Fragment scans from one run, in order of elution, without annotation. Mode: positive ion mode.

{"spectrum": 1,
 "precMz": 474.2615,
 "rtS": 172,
 "mz": [459.2792, 133.0847, 89.0586, 177.1099, 103.0369, 460.2865, 147.0673, 131.0694, 235.1173, 265.1591, 371.2268, 429.2286, 471.1971, 309.1971, 415.2537, 472.1983, 87.0430, 192.0985, 232.0871, 138.0923, 191.0865, 234.1044],
 "i": [1000, 681, 676, 440, 218, 192, 114, 97, 84, 73, 69, 52, 49, 46, 46, 45, 43, 43, 43, 42, 40, 40]}

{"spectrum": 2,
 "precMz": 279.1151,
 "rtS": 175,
 "mz": [279.1136, 204.0688, 205.0153, 182.0554, 147.0362, 148.0389, 249.1139, 160.0477, 86.0964, 178.9987, 235.0895, 138.0312, 89.0566, 120.0827, 121.0214, 227.1021, 277.1245, 189.0470, 249.0383, 176.9842, 247.0886, 174.0655],
 "i": [1000, 362, 319, 316, 293, 283, 264, 238, 231, 218, 215, 173, 169, 153, 153, 133, 130, 127, 120, 114, 114, 111]}

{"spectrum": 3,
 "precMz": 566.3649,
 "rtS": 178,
 "mz": [564.3593, 547.3323, 133.0849, 89.0588, 548.3360, 177.1110, 566.3663, 221.1376, 549.3403, 265.1633],
 "i": [1000, 632, 295, 264, 147, 132, 62, 41, 38, 23]}

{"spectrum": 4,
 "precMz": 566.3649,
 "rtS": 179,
 "mz": [564.3588, 547.3322, 133.0849, 89.0589, 548.3356, 177.1108, 566.3634, 221.1366, 549.3382, 265.1632, 87.0429, 134.0876, 309.1895],
 "i": [1000, 646, 302, 280, 162, 133, 61, 41, 40, 25, 21, 20, 20]}

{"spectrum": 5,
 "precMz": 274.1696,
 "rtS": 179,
 "mz": [89.0584, 133.0847, 80.0535, 177.1118, 102.0649, 124.0814, 90.0612, 274.1727, 134.0940, 199.1269, 221.1356, 142.0846, 178.1077, 87.0422, 215.9828, 146.0939, 130.0711, 155.1006, 164.1057, 176.0752, 255.0746, 243.1534],
 "i": [1000, 764, 253, 187, 127, 119, 110, 110, 65, 59, 53, 42, 42, 40, 40, 39, 37, 36, 36, 36, 33, 31]}

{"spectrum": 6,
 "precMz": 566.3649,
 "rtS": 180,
 "mz": [564.3590, 547.3322, 133.0848, 89.0586, 548.3359, 177.1111, 566.3646, 221.1368, 549.3376, 265.1631, 309.1886, 87.0429],
 "i": [1000, 661, 295, 263, 167, 138, 62, 47, 39, 30, 24, 22]}

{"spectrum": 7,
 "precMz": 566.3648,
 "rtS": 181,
 "mz": [564.3585, 547.3323, 133.0849, 89.0588, 548.3356, 177.1111, 566.3656, 549.3397, 221.1367, 87.0432, 265.1615, 134.0876, 175.0951],
 "i": [1000, 619, 387, 348, 142, 136, 51, 46, 45, 32, 24, 24, 22]}

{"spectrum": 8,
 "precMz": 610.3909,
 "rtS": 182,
 "mz": [608.3852, 591.3584, 133.0847, 89.0587, 592.3601, 177.1104, 610.3887, 87.0429, 593.3652, 221.1363, 134.0881],
 "i": [1000, 434, 321, 296, 104, 100, 62, 31, 26, 22, 22]}

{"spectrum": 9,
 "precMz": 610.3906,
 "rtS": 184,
 "mz": [608.3853, 591.3588, 133.0848, 89.0588, 592.3610, 177.1111, 610.3901, 221.1366, 593.3642, 87.0427, 265.1632],
 "i": [1000, 451, 247, 223, 130, 108, 72, 32, 27, 26, 21]}

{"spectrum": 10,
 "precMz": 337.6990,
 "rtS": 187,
 "mz": [89.0592, 133.0843, 144.0761, 315.1588, 188.1020, 166.0910, 210.1144, 207.0540, 329.1862, 233.0691, 277.0934, 218.0982, 177.1118, 189.0452, 251.0786, 163.0259, 145.0198, 232.1290, 321.1198, 87.0421, 322.1198, 240.1118],
 "i": [1000, 560, 537, 457, 428, 346, 339, 321, 258, 212, 205, 189, 183, 179, 160, 146, 134, 133, 126, 114, 114, 103]}

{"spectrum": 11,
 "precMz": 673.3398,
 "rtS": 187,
 "mz": [673.3433, 671.3441, 596.1120, 419.2225, 166.0760, 450.4792, 193.0471, 638.3610, 337.6648, 461.0710, 157.0976, 616.6686, 671.4338, 388.9880, 472.1665, 141.0856, 187.1290, 461.2155, 627.3204, 148.9935, 411.1548, 91.0542],
 "i": [1000, 123, 10, 9, 8, 8, 8, 8, 7, 7, 7, 7, 7, 6, 6, 6, 6, 6, 6, 6, 6, 6]}

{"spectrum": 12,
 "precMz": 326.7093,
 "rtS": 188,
 "mz": [89.0587, 133.0853, 177.1125, 166.0892, 144.0772, 102.0669, 155.0988, 221.1401, 124.0786, 80.0535, 188.1070, 199.1279, 318.1998, 243.1492, 318.7009, 178.1144, 239.1452, 134.0884, 164.1055, 87.0414, 146.0872, 265.1634],
 "i": [1000, 630, 391, 218, 204, 179, 158, 157, 151, 105, 89, 71, 70, 69, 66, 65, 60, 52, 44, 39, 36, 35]}

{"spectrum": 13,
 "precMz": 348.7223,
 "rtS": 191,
 "mz": [89.0589, 133.0847, 177.1107, 155.0983, 340.2094, 221.1377, 144.0758, 102.0667, 124.0797, 166.0880, 199.1231, 188.1024, 243.1503, 80.0539, 146.0927, 265.1635, 340.7113, 134.0879, 87.0427, 164.1028, 168.1083, 283.1763],
 "i": [1000, 835, 528, 229, 189, 168, 166, 145, 142, 133, 128, 96, 84, 78, 78, 59, 56, 52, 48, 42, 35, 28]}

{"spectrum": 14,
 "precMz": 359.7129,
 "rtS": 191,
 "mz": [89.0587, 133.0849, 188.1019, 166.0875, 144.0758, 177.1114, 351.1989, 210.1153, 337.1712, 232.1288, 351.7037, 178.1144, 251.0789, 277.0935, 207.0518, 254.1414, 340.7112, 218.0991, 221.1394, 233.0704, 276.1564, 163.0265],
 "i": [1000, 601, 451, 438, 375, 371, 349, 165, 122, 116, 87, 85, 79, 71, 69, 66, 66, 51, 50, 43, 41, 40]}

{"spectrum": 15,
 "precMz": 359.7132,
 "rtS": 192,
 "mz": [89.0587, 133.0854, 166.0892, 144.0765, 177.1096, 188.1028, 351.2028, 210.1170, 232.1302, 221.1357, 337.1681, 351.7027, 251.0792, 207.0536, 277.0930, 265.1617, 340.7068, 163.0270, 134.0876, 217.1036, 233.0686, 174.0760],
 "i": [1000, 759, 523, 498, 442, 432, 393, 252, 150, 132, 126, 125, 117, 94, 80, 80, 80, 69, 66, 61, 58, 56]}

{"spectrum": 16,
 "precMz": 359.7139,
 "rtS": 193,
 "mz": [89.0587, 133.0851, 144.0766, 177.1100, 188.1013, 351.1978, 166.0884, 146.0929, 210.1149, 102.0666, 155.0983, 124.0796, 173.0769, 351.7007, 221.1363, 232.1272, 276.1552, 340.7119, 340.2060, 80.0546, 168.1039, 196.0855],
 "i": [1000, 600, 317, 303, 206, 175, 169, 147, 125, 114, 106, 93, 87, 82, 80, 79, 75, 68, 60, 59, 58, 55]}

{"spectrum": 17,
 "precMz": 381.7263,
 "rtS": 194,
 "mz": [89.0588, 133.0850, 166.0889, 177.1108, 373.2118, 188.1013, 144.0766, 210.1162, 232.1288, 254.1427, 221.1386, 362.7219, 373.7119, 276.1550, 131.0695, 207.0559, 124.0804, 359.1814, 102.0664, 199.1255, 87.0431, 362.2147],
 "i": [1000, 627, 408, 371, 346, 334, 200, 195, 145, 136, 99, 93, 88, 82, 62, 61, 61, 58, 51, 51, 49, 48]}

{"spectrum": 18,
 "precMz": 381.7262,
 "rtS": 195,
 "mz": [89.0586, 133.0843, 373.2141, 177.1115, 166.0893, 188.1027, 144.0765, 232.1295, 210.1156, 373.7130, 221.1369, 254.1416, 134.0877, 178.1150, 251.0777, 362.7222, 218.0982, 351.1999, 359.1806, 131.0695, 277.0942, 175.0945],
 "i": [1000, 691, 478, 430, 389, 354, 274, 221, 166, 142, 117, 101, 79, 65, 64, 62, 54, 52, 48, 48, 47, 47]}

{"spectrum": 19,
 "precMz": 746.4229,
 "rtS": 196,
 "mz": [746.4223, 726.4701, 645.8608, 743.3992, 743.4650, 458.1940, 742.2676, 551.0740, 221.0339, 427.2037, 561.1301, 123.0762, 336.1059, 391.1035, 575.8583, 330.3093, 440.2206, 461.1198, 187.0362, 295.0441, 452.9359, 481.3002],
 "i": [1000, 27, 23, 19, 19, 18, 18, 16, 16, 16, 16, 15, 15, 15, 15, 14, 14, 14, 14, 14, 14, 14]}

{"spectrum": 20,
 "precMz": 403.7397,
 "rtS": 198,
 "mz": [89.0585, 133.0846, 166.0896, 395.2268, 177.1109, 188.1029, 144.0762, 210.1151, 232.1296, 395.7303, 221.1370, 254.1423, 384.2348, 384.7385, 199.1259, 276.1581, 396.2366, 155.0987, 243.1529, 393.2425, 392.7468, 373.2146],
 "i": [1000, 938, 602, 558, 473, 455, 324, 305, 281, 277, 203, 199, 192, 147, 144, 99, 86, 82, 77, 65, 61, 59]}

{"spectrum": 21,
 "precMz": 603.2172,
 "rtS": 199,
 "mz": [439.1733, 393.1666, 440.1740, 603.2179, 421.1653, 334.1531, 394.1702, 540.2136, 317.1108, 438.1666, 362.1490, 507.1766, 441.1780, 522.2022, 408.1545, 422.1642, 87.0429, 378.1461, 299.1041, 335.1576, 380.1632, 375.1588],
 "i": [1000, 390, 261, 158, 143, 123, 107, 77, 75, 74, 66, 52, 49, 42, 39, 38, 35, 33, 32, 31, 25, 24]}

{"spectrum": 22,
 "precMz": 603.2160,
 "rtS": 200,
 "mz": [439.1735, 393.1676, 440.1756, 334.1526, 603.2173, 421.1608, 394.1687, 438.1645, 362.1495, 522.1974, 540.2136, 441.1767, 422.1672, 380.1591, 335.1572, 317.1117, 507.1847, 408.1538, 378.1443, 589.3351, 318.1249, 89.0580],
 "i": [1000, 375, 241, 162, 123, 115, 106, 85, 58, 54, 46, 39, 38, 37, 35, 32, 31, 29, 28, 23, 21, 20]}

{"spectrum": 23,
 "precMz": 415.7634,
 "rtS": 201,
 "mz": [89.0585, 133.0847, 177.1110, 155.0979, 188.1031, 199.1251, 166.0895, 221.1365, 144.0744, 406.2460, 102.0663, 210.1142, 243.1549, 87.0413, 283.1778, 124.0794, 265.1634, 131.0699, 80.0536, 232.1254, 413.2032, 353.2193],
 "i": [1000, 682, 527, 187, 180, 177, 176, 166, 128, 98, 93, 83, 75, 71, 67, 67, 62, 58, 57, 52, 45, 44]}

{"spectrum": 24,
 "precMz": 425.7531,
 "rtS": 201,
 "mz": [133.0850, 89.0587, 417.2410, 166.0874, 177.1106, 188.1018, 210.1148, 417.7411, 144.0757, 221.1357, 232.1270, 406.2520, 254.1426, 406.7518, 276.1550, 199.1239, 134.0862, 414.7621, 243.1506, 418.2403, 102.0665, 155.0993],
 "i": [1000, 962, 669, 542, 528, 355, 284, 262, 258, 211, 194, 189, 185, 182, 137, 132, 102, 98, 97, 92, 88, 78]}

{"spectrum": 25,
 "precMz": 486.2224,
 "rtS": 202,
 "mz": [317.1123, 299.1016, 486.2191, 318.1134, 349.1432, 300.1063, 124.0744, 281.0873, 138.0892, 253.0963, 450.7459, 271.1054, 331.1325, 183.0905, 272.1158, 350.1467, 225.1033, 177.1139, 249.0550, 211.0860, 196.0940, 451.2508],
 "i": [1000, 462, 322, 237, 193, 150, 140, 78, 64, 59, 54, 52, 51, 48, 47, 44, 43, 42, 34, 33, 33, 33]}

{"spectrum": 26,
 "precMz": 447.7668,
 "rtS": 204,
 "mz": [133.0851, 89.0587, 177.1111, 439.2537, 188.1028, 221.1383, 210.1180, 166.0892, 144.0758, 232.1292, 439.7557, 428.2643, 254.1391, 436.7755, 428.7615, 243.1502, 199.1236, 102.0655, 155.0960, 276.1537, 440.2567, 175.0946],
 "i": [1000, 939, 682, 648, 327, 294, 284, 263, 242, 221, 221, 203, 170, 156, 120, 119, 112, 111, 82, 73, 71, 68]}

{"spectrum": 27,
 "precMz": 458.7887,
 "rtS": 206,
 "mz": [89.0589, 133.0850, 177.1113, 221.1384, 457.2321, 166.0896, 199.1238, 265.1625, 144.0759, 155.0974, 87.0415, 124.0799, 450.2762, 243.1505, 188.1020, 102.0667, 210.1176, 134.0856, 131.0740, 450.7749, 175.0916, 90.0611],
 "i": [1000, 895, 698, 341, 207, 180, 178, 166, 149, 143, 130, 126, 125, 111, 109, 94, 89, 79, 77, 67, 62, 56]}

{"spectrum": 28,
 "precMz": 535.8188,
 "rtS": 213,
 "mz": [133.0851, 527.3062, 89.0584, 535.8115, 177.1110, 527.8088, 524.8307, 188.1013, 254.1408, 232.1307, 166.0895, 276.1555, 525.3318, 221.1371, 210.1141, 144.0766, 533.3452, 175.0959, 134.0898, 516.8150, 505.2931, 178.1129],
 "i": [1000, 793, 728, 529, 354, 280, 241, 234, 232, 220, 196, 173, 169, 141, 139, 128, 115, 108, 99, 98, 91, 87]}

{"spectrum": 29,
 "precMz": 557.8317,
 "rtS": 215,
 "mz": [557.8304, 133.0849, 89.0588, 549.3193, 177.1109, 546.8402, 549.8268, 547.3431, 188.1022, 210.1164, 144.0763, 221.1355, 254.1427, 555.3493, 166.0887, 155.0971, 87.0421, 555.8623, 232.1279, 298.1680, 538.8334, 538.3218],
 "i": [1000, 973, 835, 657, 439, 370, 305, 241, 236, 229, 212, 208, 205, 156, 150, 144, 127, 125, 123, 122, 110, 109]}

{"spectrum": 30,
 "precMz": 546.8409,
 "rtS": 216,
 "mz": [89.0589, 133.0847, 177.1109, 221.1388, 243.1512, 545.2900, 166.0895, 210.1152, 188.1001, 199.1239, 546.8421, 538.3328, 144.0756, 265.1611, 87.0420, 178.1147, 254.1411, 134.0880, 538.8322, 175.0956, 155.0989, 232.1288],
 "i": [1000, 859, 519, 328, 213, 191, 161, 152, 148, 148, 148, 141, 125, 97, 87, 86, 78, 74, 69, 64, 63, 61]}

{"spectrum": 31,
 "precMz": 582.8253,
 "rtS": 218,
 "mz": [582.8248, 579.8452, 133.0843, 177.1110, 571.3335, 89.0586, 580.3493, 571.8363, 580.8448, 232.1253, 188.1026, 210.1143, 298.1695, 579.3226, 254.1367, 221.1371, 166.0854, 572.3420, 144.0753, 276.1479, 207.0544, 237.0787],
 "i": [1000, 542, 416, 368, 342, 327, 307, 278, 207, 160, 139, 138, 122, 120, 118, 105, 97, 76, 74, 51, 45, 42]}

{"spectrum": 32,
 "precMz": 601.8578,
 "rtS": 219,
 "mz": [89.0588, 601.8589, 133.0844, 593.3466, 593.8500, 591.3690, 599.3832, 590.8688, 177.1105, 599.8829, 221.1373, 232.1292, 144.0755, 188.1034, 254.1416, 594.3475, 591.8791, 131.0700, 166.0877, 134.0868, 210.1163, 276.1544],
 "i": [1000, 813, 783, 553, 373, 303, 255, 242, 241, 238, 193, 158, 154, 146, 146, 119, 114, 111, 109, 108, 103, 103]}

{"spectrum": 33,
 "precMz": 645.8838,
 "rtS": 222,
 "mz": [645.8882, 133.0844, 89.0582, 643.9120, 643.4051, 637.8763, 634.8975, 177.1120, 637.3703, 635.4034, 221.1352, 638.3818, 644.0125, 144.0735, 635.8929, 254.1432, 134.0900, 87.0410, 166.0906, 188.1061, 210.1117, 199.1250],
 "i": [1000, 640, 580, 504, 481, 397, 369, 302, 260, 221, 126, 118, 86, 85, 82, 70, 67, 65, 60, 58, 58, 54]}

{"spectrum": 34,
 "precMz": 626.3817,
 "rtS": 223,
 "mz": [623.0301, 133.0856, 89.0584, 624.0344, 177.1101, 221.1380, 622.0308, 155.0982, 199.1249, 623.8698, 541.0109, 243.1534, 102.0675, 331.9486, 247.9297, 394.9744, 624.3704, 265.1633, 87.0457, 274.9318, 476.9911, 232.1333],
 "i": [1000, 377, 321, 288, 138, 111, 90, 79, 79, 70, 68, 57, 54, 53, 52, 51, 47, 45, 42, 40, 35, 34]}

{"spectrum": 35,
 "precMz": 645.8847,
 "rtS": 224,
 "mz": [133.0848, 645.8877, 89.0588, 177.1104, 634.8987, 643.4058, 643.9095, 635.3977, 637.3667, 221.1379, 166.0867, 265.1641, 635.8971, 87.0422, 637.8666, 134.0878, 243.1512, 210.1142, 103.0362, 80.0566, 644.0070, 131.0677],
 "i": [1000, 772, 591, 568, 378, 347, 272, 248, 243, 228, 206, 176, 160, 148, 139, 132, 106, 100, 94, 82, 79, 75]}

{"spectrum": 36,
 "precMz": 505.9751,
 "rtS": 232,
 "mz": [133.0851, 89.0588, 177.1110, 102.0672, 221.1377, 155.0988, 124.0802, 146.0936, 168.1044, 144.0761, 131.0693, 166.0914, 254.1358, 188.1001, 210.1161, 175.0899, 504.2677, 243.1527, 232.1299, 107.0689, 176.0990, 208.1420],
 "i": [1000, 591, 457, 302, 220, 196, 160, 124, 123, 120, 103, 99, 91, 84, 71, 63, 58, 56, 51, 48, 48, 47]}

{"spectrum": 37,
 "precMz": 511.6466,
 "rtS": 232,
 "mz": [215.1270, 133.0844, 89.0582, 177.1113, 479.2877, 497.2944, 221.1412, 166.0880, 102.0656, 303.1802, 146.0919, 216.1335, 199.1222, 134.0882, 259.1508, 124.0787, 188.0997, 155.0991, 144.0783, 254.1383, 197.1077, 222.1495],
 "i": [1000, 961, 600, 430, 266, 217, 195, 184, 152, 119, 113, 101, 96, 82, 82, 76, 74, 69, 66, 65, 63, 63]}

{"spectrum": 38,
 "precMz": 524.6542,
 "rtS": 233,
 "mz": [133.0854, 89.0581, 177.1104, 221.1356, 155.0988, 199.1275, 144.0773, 124.0807, 243.1510, 166.0887, 178.1129, 236.1273, 437.2409, 188.0994, 202.0816, 520.9678, 522.2932, 518.9901, 102.0638, 210.1156, 107.0661, 215.1256],
 "i": [1000, 972, 335, 190, 170, 146, 133, 124, 115, 114, 105, 105, 103, 100, 94, 93, 93, 91, 85, 84, 81, 79]}

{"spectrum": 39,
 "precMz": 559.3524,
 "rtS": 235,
 "mz": [215.1264, 541.3191, 89.0581, 259.1528, 133.0845, 559.3518, 523.3131, 216.1316, 303.1784, 524.3116, 197.1161, 347.2067, 557.3101, 557.6461, 241.1416, 177.1100, 178.1148, 304.1879, 542.3276, 391.2271, 479.2868, 525.3234],
 "i": [1000, 214, 164, 144, 137, 136, 126, 124, 107, 86, 72, 67, 57, 52, 52, 49, 44, 41, 36, 36, 27, 27]}

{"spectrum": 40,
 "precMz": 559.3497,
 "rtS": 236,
 "mz": [215.1273, 89.0592, 133.0852, 523.3161, 541.3220, 557.3082, 559.3552, 557.6530, 259.1526, 177.1141, 303.1743, 166.0910, 216.1317, 542.3245, 188.1004, 144.0782, 254.1412, 197.1164, 221.1373, 241.1356, 153.0907, 125.0962],
 "i": [1000, 279, 277, 235, 203, 141, 134, 128, 104, 97, 97, 89, 79, 78, 75, 69, 66, 60, 51, 45, 41, 40]}

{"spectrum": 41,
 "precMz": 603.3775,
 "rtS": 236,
 "mz": [215.1272, 259.1530, 303.1790, 603.3781, 585.3464, 133.0833, 216.1289, 567.3425, 586.3524, 89.0577, 177.1132, 347.2027, 568.3337, 239.1601, 87.0433, 125.0935, 217.1094, 260.1565, 601.2562, 189.1143, 197.1152, 131.0834],
 "i": [1000, 174, 168, 165, 151, 129, 126, 119, 68, 59, 58, 47, 40, 38, 35, 34, 30, 30, 29, 28, 28, 26]}

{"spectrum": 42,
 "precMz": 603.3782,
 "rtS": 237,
 "mz": [215.1267, 603.3809, 259.1513, 216.1290, 303.1787, 585.3503, 133.0841, 567.3434, 586.3583, 89.0585, 241.1417, 568.3444, 125.0983, 347.2040, 177.1089, 391.2282, 601.2073, 285.1678, 260.1535, 435.2512, 197.1208, 221.1426],
 "i": [1000, 215, 188, 148, 145, 137, 119, 71, 58, 51, 50, 41, 40, 38, 34, 30, 29, 27, 27, 25, 25, 24]}

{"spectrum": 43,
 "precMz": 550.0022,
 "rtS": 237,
 "mz": [89.0585, 133.0847, 177.1120, 155.1002, 199.1260, 221.1368, 102.0664, 80.0534, 131.0710, 547.3780, 124.0764, 265.1648, 107.0901, 547.2757, 243.1494, 146.0878, 110.0501, 254.1392, 158.0895, 293.0523, 391.2532, 117.0899],
 "i": [1000, 898, 477, 401, 393, 312, 305, 287, 210, 202, 155, 114, 112, 112, 110, 108, 96, 94, 88, 86, 83, 79]}

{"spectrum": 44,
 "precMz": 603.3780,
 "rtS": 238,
 "mz": [215.1263, 259.1541, 585.3466, 603.3745, 303.1773, 216.1286, 567.3384, 89.0595, 601.3310, 133.0828, 601.6724, 197.1192, 569.3488, 586.3563, 347.1996, 232.1250, 347.2183, 210.1127, 435.2620, 568.3414, 169.1039, 328.2163],
 "i": [1000, 235, 185, 171, 117, 94, 88, 86, 78, 77, 73, 47, 37, 36, 36, 35, 34, 32, 32, 31, 29, 29]}

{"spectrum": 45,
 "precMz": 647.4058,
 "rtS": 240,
 "mz": [215.1270, 647.4018, 259.1508, 303.1807, 133.0853, 216.1303, 611.3610, 629.3679, 89.0587, 177.1119, 241.1415, 630.3649, 435.2607, 125.0930, 260.1572, 348.2114, 197.1178, 347.1965, 178.1142, 644.0031, 331.1730, 304.1815],
 "i": [1000, 207, 165, 114, 113, 108, 94, 85, 65, 54, 49, 42, 37, 32, 32, 32, 30, 28, 26, 25, 22, 22]}

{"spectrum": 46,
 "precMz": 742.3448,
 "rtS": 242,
 "mz": [742.3450, 494.1896, 495.1983, 327.0950, 452.1818, 309.0873, 618.2665, 476.1747, 328.1004, 273.1592, 617.2598, 310.0979, 493.1806, 724.3309, 545.2432, 496.2007, 362.1476, 148.0736, 420.1544, 267.0779, 281.0892, 427.2558],
 "i": [1000, 289, 220, 191, 83, 78, 77, 67, 57, 57, 49, 44, 41, 39, 39, 38, 38, 36, 33, 29, 27, 26]}

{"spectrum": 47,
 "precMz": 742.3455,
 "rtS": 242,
 "mz": [742.3447, 494.1900, 739.4110, 327.0956, 495.1952, 740.4131, 328.1035, 617.2576, 452.1804, 273.1593, 148.0776, 309.0870, 427.2427, 493.1892, 476.1795, 545.2302, 267.0756, 310.0957, 496.2061, 477.1860, 492.1688, 474.1648],
 "i": [1000, 396, 309, 218, 185, 124, 95, 90, 89, 84, 63, 56, 53, 49, 49, 45, 44, 44, 42, 41, 40, 38]}

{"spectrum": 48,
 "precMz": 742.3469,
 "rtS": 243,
 "mz": [739.4091, 742.3465, 740.4124, 494.1929, 327.0945, 495.1985, 148.0733, 309.0916, 328.1042, 452.1817, 496.1967, 617.2656, 453.1883, 329.1026, 281.1283, 427.2454, 618.2553, 310.0888, 476.1771, 619.2771],
 "i": [1000, 460, 397, 159, 122, 122, 50, 46, 40, 40, 39, 37, 27, 25, 23, 22, 22, 21, 21, 20]}

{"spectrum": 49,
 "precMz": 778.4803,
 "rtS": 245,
 "mz": [215.1253, 778.4841, 303.1758, 216.1319, 89.0588, 133.0830, 259.1570, 177.1146, 761.4282, 125.0971, 304.1826, 662.5349, 343.1697, 511.7211, 107.0807, 369.1374, 776.5079, 81.0696, 144.1289, 661.4197, 676.8237, 285.1638],
 "i": [1000, 618, 246, 225, 185, 131, 114, 81, 79, 69, 55, 55, 54, 53, 52, 52, 48, 45, 44, 44, 44, 42]}

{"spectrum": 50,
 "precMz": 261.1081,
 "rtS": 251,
 "mz": [261.1121, 183.1344, 182.1492, 254.8801, 232.1291, 119.0728, 140.9823, 249.0493],
 "i": [1000, 104, 77, 71, 66, 60, 52, 52]}

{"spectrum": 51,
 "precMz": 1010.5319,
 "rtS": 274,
 "mz": [538.2791, 539.2800, 385.2397, 321.2162, 339.2290, 367.2247, 368.2288, 538.2311, 357.2766, 367.1952, 386.2300, 445.2240, 492.7412, 212.1466, 146.0682, 560.2682, 257.1510, 291.1820, 398.2134, 524.1969, 213.1411, 263.1911],
 "i": [1000, 260, 185, 130, 124, 117, 112, 107, 89, 82, 74, 73, 71, 69, 68, 68, 66, 66, 66, 66, 64, 64]}

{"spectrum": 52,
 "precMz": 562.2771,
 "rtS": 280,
 "mz": [562.2772, 542.3055, 524.3013, 543.3135, 525.3112, 560.2727, 544.2621, 335.2327, 546.2872, 559.2117, 321.1679, 227.1429, 559.2736, 354.2553, 133.0887, 442.2028, 559.3123, 237.0959, 506.2820, 157.0976, 551.7875, 171.1423],
 "i": [1000, 117, 111, 76, 61, 56, 48, 47, 36, 32, 31, 29, 28, 28, 27, 26, 25, 24, 24, 24, 24, 23]}

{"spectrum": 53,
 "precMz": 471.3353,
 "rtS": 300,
 "mz": [171.1368, 453.3055, 172.1403, 454.3111, 471.3348, 133.0840, 89.0593],
 "i": [1000, 174, 98, 57, 40, 36, 22]}

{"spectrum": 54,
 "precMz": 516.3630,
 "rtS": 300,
 "mz": [171.1369, 514.3580, 497.3315, 172.1401, 133.0851, 498.3378, 89.0587],
 "i": [1000, 217, 171, 117, 46, 36, 35]}

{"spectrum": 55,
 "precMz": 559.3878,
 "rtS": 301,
 "mz": [171.1369, 541.3576, 559.3863, 172.1398, 542.3620, 133.0847, 89.0583, 177.1109],
 "i": [1000, 229, 149, 102, 62, 59, 48, 24]}

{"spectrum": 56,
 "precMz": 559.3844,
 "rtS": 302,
 "mz": [171.1369, 541.3569, 559.3877, 172.1401, 133.0846, 542.3611, 89.0588],
 "i": [1000, 158, 103, 98, 63, 53, 48]}

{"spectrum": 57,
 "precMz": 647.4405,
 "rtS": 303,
 "mz": [171.1371, 647.4415, 629.4108, 172.1401, 133.0859, 89.0587, 630.4161, 177.1110],
 "i": [1000, 152, 114, 106, 72, 62, 32, 31]}

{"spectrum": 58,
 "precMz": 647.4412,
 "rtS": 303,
 "mz": [171.1369, 647.4420, 629.4100, 172.1400, 133.0849, 89.0590, 630.4155, 177.1105],
 "i": [1000, 292, 168, 83, 75, 66, 47, 26]}

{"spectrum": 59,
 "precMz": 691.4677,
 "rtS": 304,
 "mz": [171.1370, 691.4680, 172.1405, 673.4357, 133.0844, 89.0586, 391.2833, 355.2632, 674.4355, 373.2715],
 "i": [1000, 198, 104, 94, 57, 51, 36, 34, 27, 21]}

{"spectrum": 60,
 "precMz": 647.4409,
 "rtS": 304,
 "mz": [171.1368, 647.4410, 172.1402, 629.4113, 89.0583, 133.0849, 630.4183, 177.1113],
 "i": [1000, 151, 99, 96, 62, 50, 37, 26]}

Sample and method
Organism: Homo sapiens
Instrument: maXis
Study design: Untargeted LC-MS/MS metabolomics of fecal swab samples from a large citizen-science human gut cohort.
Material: feces
Extract: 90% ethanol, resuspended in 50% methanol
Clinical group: unhealthy (not otherwise specified)
Data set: AmericanGut3K dataset
Tags: Fecal
